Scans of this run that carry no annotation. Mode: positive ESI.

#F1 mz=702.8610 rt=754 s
513.5029 | 5
430.9206 | 9
362.9290 | 14
333.0621 | 5
327.2039 | 6
311.1446 | 6
309.1320 | 8
303.2237 | 5
294.9420 | 10
291.1542 | 6
266.9891 | 5
252.1277 | 5
237.1168 | 5
226.9508 | 100
211.0945 | 6
177.0969 | 7
158.9634 | 21
118.0995 | 5

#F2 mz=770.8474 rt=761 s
767.4998 | 7
562.8968 | 7
430.9184 | 16
362.9236 | 22
294.9390 | 11
270.9749 | 9
264.1808 | 6
226.9527 | 100
215.1783 | 6
193.1131 | 6
186.1297 | 13
177.0869 | 7
176.0693 | 10
161.0205 | 7
158.9706 | 7
137.0588 | 6
135.0066 | 17
90.9816 | 7

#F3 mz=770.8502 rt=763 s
679.4902 | 8
498.9088 | 10
467.3126 | 6
452.1259 | 8
432.9671 | 6
362.9219 | 13
344.1066 | 6
336.1683 | 8
327.0200 | 7
323.1387 | 6
298.9807 | 7
294.1830 | 8
227.9573 | 7
226.9510 | 100
173.0219 | 6
167.9914 | 6
158.9677 | 12
134.0128 | 8

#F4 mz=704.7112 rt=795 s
498.9070 | 6
498.8340 | 13
462.8656 | 5
450.1862 | 5
430.9124 | 42
426.8724 | 5
362.9276 | 31
294.9403 | 15
281.1715 | 5
245.1875 | 5
235.1488 | 5
226.9503 | 100
216.9204 | 13
200.9523 | 10
184.8928 | 9
184.0772 | 6
145.0887 | 7
90.9837 | 8

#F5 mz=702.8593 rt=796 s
430.9120 | 5
362.9275 | 14
294.9349 | 8
226.9522 | 100
200.9573 | 3
158.9677 | 12

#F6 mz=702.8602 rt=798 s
430.9134 | 6
362.9247 | 15
294.9375 | 6
227.9556 | 3
226.9516 | 100
158.9662 | 13

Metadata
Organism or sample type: Mus musculus
Mass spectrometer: maXis 4G
This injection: material: feces; extract: methanol-water (7:3); treatment: glycocholic acid gavage; time: time point 2
Study: Bile acids gavage experiment
Accession: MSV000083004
